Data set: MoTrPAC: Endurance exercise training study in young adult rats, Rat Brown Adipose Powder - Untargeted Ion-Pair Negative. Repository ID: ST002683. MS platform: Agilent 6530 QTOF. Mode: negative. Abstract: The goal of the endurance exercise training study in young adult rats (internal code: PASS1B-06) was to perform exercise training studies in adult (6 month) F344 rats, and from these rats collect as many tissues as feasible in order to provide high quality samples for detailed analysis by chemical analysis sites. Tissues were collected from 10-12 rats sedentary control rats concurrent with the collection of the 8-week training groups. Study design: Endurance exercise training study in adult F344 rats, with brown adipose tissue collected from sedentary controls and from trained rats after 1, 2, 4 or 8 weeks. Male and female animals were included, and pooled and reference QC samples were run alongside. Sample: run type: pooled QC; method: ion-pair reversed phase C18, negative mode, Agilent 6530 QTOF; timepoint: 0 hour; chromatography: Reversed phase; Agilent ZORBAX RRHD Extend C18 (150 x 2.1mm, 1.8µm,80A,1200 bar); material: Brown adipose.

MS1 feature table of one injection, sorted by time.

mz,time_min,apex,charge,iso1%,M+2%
1101.976,1.06,5.0e3,-,-,-
1117.953,1.06,4.9e3,-,-,-
1134.927,1.06,4.2e3,-,-,-
1006.995,1.06,3.1e3,-,-,-
1104.979,1.08,3.7e3,-,-,-
1120.953,1.08,3.6e3,-,-,-
1185.971,1.08,2.9e3,-,-,-
924.874,1.10,8.5e3,-,-,-
254.979,1.10,8.4e3,-,-,-
716.936,1.10,8.1e3,-,-,-
1188.866,1.10,7.7e3,-,-,-
1104.862,1.10,7.2e3,-,-,-
814.916,1.10,6.1e3,-,-,-
1147.940,1.10,6.0e3,-,-,-
1098.943,1.10,5.9e3,1,63,-
354.959,1.10,5.7e3,-,-,-
227.111,1.10,5.5e3,-,-,-
550.922,1.10,5.0e3,-,-,-
1131.963,1.10,4.9e3,-,-,-
1081.973,1.10,4.4e3,1,99,-
1174.896,1.10,4.4e3,-,-,-
1016.937,1.10,4.4e3,-,-,-
1179.951,1.10,4.3e3,-,-,-
586.006,1.10,4.3e3,-,-,-
1195.928,1.10,4.2e3,-,-,-
783.047,1.10,4.0e3,-,-,-
744.886,1.10,4.0e3,-,-,-
1163.973,1.10,3.9e3,-,-,-
1022.856,1.10,3.9e3,-,-,-
1097.950,1.10,3.7e3,-,-,-
587.085,1.10,3.4e3,-,-,-
701.040,1.10,3.2e3,-,-,-
963.029,1.10,3.0e3,-,-,-
1162.968,1.10,2.9e3,-,-,-
1045.038,1.10,2.6e3,-,-,-
918.951,1.10,2.2e3,-,-,-
798.942,1.11,8.8e3,-,-,-
828.889,1.11,8.8e3,-,-,-
1057.050,1.11,8.1e3,-,-,-
452.941,1.11,6.7e3,-,-,-
